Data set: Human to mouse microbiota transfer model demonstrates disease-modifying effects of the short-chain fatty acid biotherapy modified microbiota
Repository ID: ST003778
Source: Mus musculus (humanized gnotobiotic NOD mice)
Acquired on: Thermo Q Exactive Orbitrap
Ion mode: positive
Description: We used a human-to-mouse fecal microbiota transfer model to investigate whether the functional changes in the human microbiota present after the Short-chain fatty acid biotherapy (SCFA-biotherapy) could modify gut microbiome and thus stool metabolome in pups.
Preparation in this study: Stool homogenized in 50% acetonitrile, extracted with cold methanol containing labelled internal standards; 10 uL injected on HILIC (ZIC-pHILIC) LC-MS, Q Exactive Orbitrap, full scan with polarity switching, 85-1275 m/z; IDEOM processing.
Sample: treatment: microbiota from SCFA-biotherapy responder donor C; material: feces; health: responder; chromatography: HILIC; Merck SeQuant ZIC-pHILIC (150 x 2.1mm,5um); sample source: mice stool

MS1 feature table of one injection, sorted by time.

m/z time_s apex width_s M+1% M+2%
313.2379 219 3.0e6 24 - -
503.6549 219 1.4e6 17 78 -
790.4917 219 1.4e6 19 - -
443.3171 219 1.1e6 47 - -
259.1909 219 1.1e6 49 - -
584.3255 220 2.9e6 54 - -
543.2814 220 2.1e6 24 - -
149.0969 220 1.2e6 69 - -
542.4072 220 1.2e6 33 - -
300.2899 221 4.2e6 67 - -
233.1540 221 1.9e6 46 - -
441.3376 221 1.9e6 46 - -
456.3183 221 1.6e6 19 - -
159.0656 221 1.4e6 26 - -
510.2719 221 1.2e6 15 - -
555.2816 222 1.7e6 24 - -
333.2830 222 1.5e6 14 - -
277.1805 222 1.4e6 12 - -
558.3016 222 1.2e6 26 - -
724.4513 223 2.3e6 33 - -
501.3074 223 2.3e6 22 - -
416.2545 223 1.9e6 20 - -
702.9398 223 1.8e6 33 - -
481.3883 223 1.6e6 34 - -
223.0970 223 1.3e6 23 - -
236.1134 224 4.9e6 25 - -
569.3380 224 3.2e6 61 - -
702.4092 224 2.9e6 14 60 -
334.2957 224 2.3e6 16 - -
474.3020 224 2.0e6 24 - -
295.1911 224 1.7e6 13 - -
488.9795 224 1.7e6 10 - -
459.6287 224 1.4e6 37 - -
533.0058 224 1.3e6 20 132 -
431.3148 224 1.3e6 41 - -
790.9918 224 1.2e6 27 - -
558.4000 224 1.1e6 27 - -
557.2971 225 3.3e6 22 - -
702.4023 225 3.3e6 16 53 -
680.4319 225 2.5e6 20 - -
458.2293 225 1.4e6 14 - -
287.2222 226 2.7e6 59 - -
484.2696 226 1.8e6 25 - -
396.1479 226 1.6e6 16 - -
559.3125 226 1.4e6 25 - -
577.3677 226 1.2e6 32 - -
223.1698 226 1.1e6 44 - -
647.5097 226 3.7e6 28 37 -
553.3403 226 2.7e6 42 39 -
527.2891 226 1.1e6 15 - -
517.3009 226 1.1e6 19 - -
680.9264 227 1.5e6 43 - -
615.3396 227 1.3e6 35 - -
633.3559 228 3.8e6 46 - -
396.2751 228 1.5e6 22 - -
746.4652 229 2.0e6 42 84 -
541.2661 229 1.5e6 23 - -
614.8874 229 1.5e6 25 - -
552.3436 229 1.1e6 34 - -
530.2861 229 1.1e6 21 - -
636.9002 230 1.6e6 33 - -
658.9137 231 2.2e6 16 - -
460.2437 231 1.6e6 19 - -
316.3214 231 1.5e6 47 - -
469.3324 231 1.5e6 40 - -
574.3993 231 1.3e6 49 - -
489.3134 232 4.0e6 35 - -
158.1543 232 3.2e6 24 - -
401.2647 232 1.8e6 40 42 -
454.2616 232 1.5e6 41 - -
346.1687 232 1.2e6 29 - -
477.3576 232 1.2e6 35 - -
504.3090 232 1.1e6 6 - -
525.3771 233 3.5e6 48 - -
550.3432 233 2.8e6 18 37 -
570.3603 233 2.7e6 51 - -
525.2725 233 2.5e6 20 - -
502.2914 233 2.5e6 42 - -
464.3136 233 1.9e6 37 - -
303.2304 233 1.7e6 33 - -
587.3058 233 1.7e6 28 - -
414.1950 233 1.6e6 34 - -
634.3588 233 1.6e6 48 - -
459.3827 233 1.3e6 66 - -
314.3058 233 1.1e6 5 - -
658.4125 234 2.7e6 44 - -
445.2893 234 2.6e6 28 - -
481.3139 234 2.4e6 51 - -
286.2744 234 1.8e6 54 - -
542.3263 234 1.7e6 45 - -
740.4635 235 2.0e6 28 - -
358.1320 235 1.5e6 19 - -
467.8031 235 1.3e6 17 - -
872.5425 235 1.3e6 39 - -
133.0862 235 1.2e6 12 - -
493.3532 235 1.1e6 30 - -
544.3411 235 2.4e6 39 - -
561.2921 235 2.0e6 24 - -
485.3267 235 1.9e6 60 - -
589.3022 235 1.8e6 29 - -
784.4904 235 1.8e6 22 - -
506.3557 235 1.4e6 53 - -
526.3778 235 1.2e6 51 - -
388.3064 235 1.2e6 73 - -
520.3687 236 4.7e6 24 - -
504.3708 236 3.7e6 30 - -
600.3213 236 1.8e6 41 - -
828.5164 236 1.5e6 30 - -
433.3320 236 1.3e6 44 - -
143.1070 236 1.2e6 23 - -
466.3230 236 1.1e6 20 - -
423.7775 236 1.1e6 16 - -
151.0968 237 3.5e6 19 - -
636.4001 237 2.5e6 36 - -
436.2447 237 1.5e6 11 - -
475.3425 237 1.4e6 59 - -
518.3245 237 1.1e6 10 - -
379.2490 238 2.1e6 14 - -
652.4129 238 2.0e6 19 38 -
724.9529 238 2.0e6 32 - -
500.2764 238 1.7e6 21 - -
217.1075 238 1.6e6 23 - -
406.2337 238 1.5e6 24 - -
344.1526 238 1.4e6 31 - -
253.2166 239 1.7e6 18 - -
521.3709 239 1.5e6 12 - -
508.3717 239 1.3e6 55 - -
402.2031 239 1.3e6 17 - -
614.3860 240 2.4e6 48 - -
582.3083 240 1.8e6 39 50 -
271.2272 240 1.8e6 20 - -
467.3032 241 2.2e6 29 - -
462.2598 241 1.9e6 25 - -
526.2921 241 1.8e6 33 - -
533.2965 242 4.4e6 22 - -
348.2747 242 3.5e6 16 - -
163.1332 242 2.7e6 19 - -
592.3725 242 2.3e6 22 - -
289.2379 242 2.2e6 16 - -
323.2584 242 1.9e6 24 - -
479.2970 242 1.8e6 37 - -
214.1806 242 1.4e6 19 - -
288.2901 243 4.9e6 50 19 -
523.3608 243 3.3e6 47 - -
339.2531 243 2.3e6 58 - -
234.1492 243 2.3e6 17 - -
305.2501 243 1.7e6 70 - -
344.2567 243 1.4e6 15 - -
416.2167 243 1.3e6 50 - -
510.3535 244 1.4e6 52 - -
555.3550 244 1.3e6 45 - -
363.1948 245 1.8e6 28 - -
457.3319 245 1.6e6 61 - -
592.8745 245 1.3e6 42 - -
289.2130 245 1.5e6 17 - -
341.2112 245 1.1e6 79 - -
333.2640 246 5.1e6 15 22 -
452.2779 246 3.4e6 42 - -
534.2998 246 1.8e6 20 - -
353.2323 246 1.5e6 27 - -
355.2479 246 1.4e6 56 - -
507.3681 246 1.3e6 42 - -
349.2762 246 1.1e6 28 - -
422.3103 247 4.4e6 16 - -
438.2985 247 2.1e6 43 - -
608.3871 247 1.9e6 27 - -
519.3312 247 1.9e6 15 - -
456.2977 247 1.4e6 46 - -
478.2558 248 2.7e6 27 - -
680.4243 248 1.8e6 6 - -
476.2755 248 1.4e6 22 - -
482.3238 249 2.4e6 52 - -
564.3597 249 2.0e6 22 - -
359.2220 249 1.9e6 61 - -
341.2687 249 1.8e6 38 - -
696.4334 249 1.7e6 40 - -
573.2930 249 1.3e6 46 - -
457.3681 250 4.6e6 50 - -
702.4393 250 1.5e6 23 - -
464.2413 250 1.3e6 50 - -
653.3658 250 1.1e6 13 - -
471.3469 251 3.4e6 37 - -
423.3176 251 1.5e6 16 - -
335.2222 251 1.3e6 64 - -
210.1129 252 3.1e6 20 - -
531.3130 252 2.7e6 23 29 -
487.3425 252 2.3e6 60 - -
360.1476 253 4.6e6 18 23 -
346.2588 253 2.9e6 17 - -
244.1911 253 2.8e6 13 - -
498.3466 253 2.5e6 47 - -
376.2231 253 2.3e6 28 - -
680.5174 253 2.2e6 54 - -
567.3188 253 1.8e6 25 - -
345.1821 253 1.1e6 16 - -
432.2805 254 2.2e6 28 - -
321.2428 254 1.8e6 54 - -
482.3608 254 2.9e6 44 - -
427.2665 254 2.8e6 34 - -
325.2741 254 1.6e6 44 - -
307.2637 254 1.4e6 49 - -
494.3228 255 1.8e6 42 - -
226.1806 255 1.4e6 15 - -
521.3392 256 3.2e6 51 - -
335.1628 256 3.1e6 22 - -
476.3078 256 2.2e6 24 - -
458.3712 256 1.9e6 46 - -
489.3576 256 1.4e6 34 - -
475.3786 256 1.1e6 20 - -
279.1719 257 2.1e6 14 - -
337.2375 257 1.7e6 69 - -
506.4072 257 1.4e6 23 - -
575.3084 257 1.4e6 41 - -
361.2380 257 1.1e6 67 - -
272.2588 257 1.1e6 14 - -
362.1629 259 1.5e6 14 - -
480.3455 260 3.2e6 51 40 -
534.3321 261 5.3e6 27 - -
413.1738 261 2.5e6 26 - -
498.2886 262 1.3e6 33 - -
423.3621 263 2.1e6 66 - -
516.2997 263 2.1e6 29 - -
429.2691 263 1.6e6 41 - -
373.2579 263 1.2e6 47 - -
474.3038 263 1.1e6 8 - -
304.1743 263 3.7e6 15 - -
412.2429 263 3.0e6 55 - -
439.3574 263 1.9e6 48 - -
511.3028 263 1.1e6 9 - -
180.1022 264 2.9e6 23 - -
455.3508 264 2.2e6 52 31 -
388.2535 264 1.7e6 9 - -
535.3152 264 1.6e6 47 - -
407.2031 264 1.5e6 24 - -
489.2718 265 1.5e6 56 - -
503.3356 266 2.4e6 49 - -
245.1861 267 3.3e6 13 - -
375.2740 268 2.2e6 46 - -
491.3737 268 1.4e6 30 - -
253.2166 268 1.2e6 18 - -
239.1645 268 1.1e6 70 - -
442.2833 269 2.8e6 44 - -
361.2951 269 1.6e6 31 - -
533.2989 269 1.6e6 5 - -
351.2165 269 1.5e6 47 - -
319.2268 269 1.3e6 57 - -
313.1766 269 1.3e6 30 - -
377.2324 270 1.8e6 34 - -
521.2987 270 1.5e6 22 - -
410.2552 270 1.5e6 34 - -
528.3086 271 1.3e6 61 - -
191.0853 271 1.2e6 12 - -
321.1472 272 3.3e6 17 - -
357.2637 272 1.8e6 47 - -
371.2421 272 1.3e6 42 - -
415.1869 272 1.1e6 8 - -
412.2702 273 2.6e6 52 - -
386.2534 273 2.0e6 31 - -
473.3629 273 1.9e6 35 - -
395.2432 273 2.0e6 33 - -
477.2722 273 1.4e6 19 - -
614.2316 273 1.1e6 19 - -
300.2019 274 1.9e6 9 - -
227.1282 274 1.3e6 12 - -
454.3439 275 3.3e6 17 - -
359.2793 275 1.4e6 48 - -
114.0915 276 1.8e6 8 - -
334.1291 276 1.4e6 11 - -
370.2335 276 1.2e6 13 - -
118.0652 276 1.1e6 23 - -
448.2813 277 3.1e6 14 45 -
377.2901 277 2.0e6 14 - -
231.1707 277 1.9e6 7 - -
395.2987 277 1.1e6 15 - -
362.2081 277 1.1e6 22 - -
374.2440 278 2.3e6 12 - -
364.1872 278 2.2e6 10 - -
285.1817 278 2.0e6 13 - -
444.2959 278 2.0e6 21 - -
272.1133 278 1.8e6 7 - -
336.1447 278 1.5e6 10 - -
380.1338 278 1.3e6 23 - -
239.1499 278 1.3e6 5 - -
533.2989 278 1.2e6 7 - -
256.1757 278 1.2e6 4 - -
420.1663 278 1.2e6 8 - -
378.1553 278 1.1e6 5 - -
599.4028 279 1.6e6 5 - -
293.1505 279 1.3e6 5 - -
355.2650 279 1.1e6 8 - -
411.2376 280 3.7e6 21 - -
621.3135 280 3.2e6 49 - -
275.2007 280 2.0e6 86 - -
430.2803 280 2.0e6 9 - -
532.2961 280 1.6e6 13 - -
413.2516 280 1.4e6 27 - -
380.2178 280 1.4e6 13 - -
434.2559 280 1.4e6 4 - -
426.1980 280 1.3e6 22 - -
195.1232 280 1.2e6 19 - -
425.2874 280 1.2e6 16 - -
584.3651 280 1.1e6 5 - -
404.1829 280 1.1e6 8 - -
537.3253 280 1.1e6 9 - -
327.2174 281 5.0e6 6 22 -
293.2115 281 5.0e6 14 17 -
519.3552 281 4.9e6 37 - -
468.3082 281 4.3e6 7 - -
603.3031 281 4.1e6 43 43 -
446.2762 281 4.0e6 8 30 -
460.2913 281 3.6e6 5 30 -
541.2663 281 3.5e6 7 - -
607.3135 281 3.3e6 9 49 -
349.2591 281 3.0e6 5 - -
609.3288 281 3.0e6 7 44 -
319.1654 281 2.9e6 14 - -
375.2167 281 2.7e6 34 - -
338.1727 281 2.2e6 7 - -
388.1873 281 2.0e6 11 - -
450.2960 281 2.0e6 7 - -
429.2460 281 2.0e6 5 - -
337.2129 281 1.8e6 5 - -
547.3111 281 1.8e6 12 - -
369.2266 281 1.8e6 22 - -
504.2910 281 1.8e6 7 - -
561.3291 281 1.6e6 26 - -
436.2922 281 1.5e6 8 - -
331.2482 281 1.4e6 13 - -
522.2473 281 1.2e6 13 - -
451.2087 281 1.1e6 10 - -
423.2746 282 5.3e6 8 42 -
556.2987 282 3.4e6 12 - -
542.2713 282 3.0e6 7 42 -
378.2497 282 2.7e6 8 - -
362.1716 282 2.2e6 6 - -
348.1923 282 1.9e6 6 - -
361.2219 282 1.2e6 5 - -
347.2430 282 3.8e6 7 - -
364.2700 282 3.6e6 7 - -
334.1770 282 1.4e6 13 - -
704.3537 282 1.2e6 5 - -
650.3401 282 1.1e6 6 - -
479.2523 283 1.3e6 16 - -
455.3511 289 2.0e6 14 - -
355.2843 290 5.3e6 19 31 -
550.3366 290 1.4e6 24 - -
374.3262 290 1.3e6 18 - -
385.3468 290 1.3e6 16 - -
584.3243 290 1.1e6 14 - -
427.3570 290 1.1e6 15 - -
212.0956 291 2.6e6 17 - -
504.3708 292 2.4e6 12 - -
520.3662 292 5.1e6 16 32 -
471.3473 293 4.3e6 15 31 -
501.3227 293 3.8e6 40 30 -
536.3588 293 2.0e6 18 - -
502.3550 293 1.6e6 13 - -
423.3623 293 1.5e6 21 - -
171.1132 293 1.1e6 14 - -
517.3167 294 2.1e6 14 - -
439.3572 294 2.0e6 14 - -
491.3738 294 1.8e6 14 52 -
414.1984 294 1.1e6 10 - -
255.0867 295 1.5e6 17 - -
516.3013 296 2.5e6 14 - -
473.3626 296 2.3e6 14 41 -
487.3421 297 1.9e6 15 44 -
457.3678 298 5.6e6 16 29 -
587.3449 298 2.4e6 21 - -
469.3331 298 1.4e6 13 - -
506.3514 298 1.3e6 14 - -
391.2866 299 4.4e6 8 - -
279.1717 299 2.3e6 13 - -
349.1996 299 1.1e6 9 - -
305.1868 300 5.0e6 14 - -
245.1862 300 4.2e6 10 - -
373.2756 300 3.6e6 6 - -
817.5820 300 2.5e6 5 44 -
407.2799 300 2.4e6 19 - -
355.2639 300 2.0e6 12 - -
431.2798 300 1.3e6 19 - -
415.1868 300 1.2e6 9 - -
361.2951 300 1.1e6 18 - -
393.2272 301 4.6e6 13 31 -
338.1730 301 4.4e6 8 - -
311.2222 301 4.0e6 9 - -
319.1652 301 3.9e6 10 - -
379.2115 301 3.8e6 11 - -
407.2396 301 3.1e6 8 - -
388.1872 301 2.4e6 10 - -
532.2964 301 2.2e6 8 - -
414.2510 301 1.9e6 5 - -
404.2641 301 1.9e6 6 - -
350.1728 301 1.8e6 14 - -
538.2811 301 1.8e6 14 - -
357.2056 301 1.6e6 51 - -
350.2075 301 1.6e6 14 - -
396.2136 301 1.6e6 20 - -
333.2055 301 1.5e6 16 - -
458.2762 301 1.5e6 4 - -
